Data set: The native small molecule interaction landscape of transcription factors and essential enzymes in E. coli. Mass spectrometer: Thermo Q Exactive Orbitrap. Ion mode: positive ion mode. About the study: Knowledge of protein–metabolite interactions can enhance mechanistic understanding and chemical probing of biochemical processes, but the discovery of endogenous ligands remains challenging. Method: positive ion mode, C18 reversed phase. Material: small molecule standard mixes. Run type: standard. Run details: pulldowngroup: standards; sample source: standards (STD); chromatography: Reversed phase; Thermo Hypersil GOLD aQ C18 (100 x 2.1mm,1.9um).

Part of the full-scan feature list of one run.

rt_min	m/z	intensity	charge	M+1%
7.61	281.211	3.7e4	-	-
7.62	277.141	3.6e4	-	-
7.64	503.455	1.9e5	-	-
7.64	531.408	1.1e5	-	-
7.64	321.277	7.7e4	-	-
7.64	381.188	4.4e4	-	-
7.64	198.185	3.4e4	-	-
7.66	609.600	2.1e5	1	46
7.66	407.328	1.9e5	-	-
7.66	384.338	1.7e5	-	-
7.66	247.241	5.2e4	-	-
7.66	628.498	4.3e4	-	-
7.67	205.970	4.4e4	-	-
7.67	297.131	4.3e4	-	-
7.69	397.350	2.4e5	-	-
7.69	586.437	1.3e5	-	-
7.69	603.532	6.8e4	-	-
7.69	169.122	4.4e4	-	-
7.69	285.131	3.8e4	-	-
7.69	513.268	3.7e4	-	-
7.71	655.317	1.6e5	-	-
7.71	640.231	1.3e5	-	-
7.71	670.438	1.1e5	-	-
7.71	275.164	5.1e4	-	-
7.71	499.827	4.5e4	-	-
7.71	341.323	4.3e4	-	-
7.71	161.096	4.2e4	-	-
7.71	194.118	4.1e4	-	-
7.73	158.964	1.1e5	-	-
7.73	346.348	6.3e4	-	-
7.73	449.361	5.3e4	-	-
7.73	531.387	4.6e4	-	-
7.73	722.507	4.1e4	-	-
7.73	327.178	3.7e4	-	-
7.74	295.103	1.3e5	-	-
7.74	443.140	1.1e5	-	-
7.74	242.284	9.2e4	-	-
7.74	712.486	8.1e4	-	-
7.74	614.572	7.4e4	-	-
7.74	683.434	5.6e4	-	-
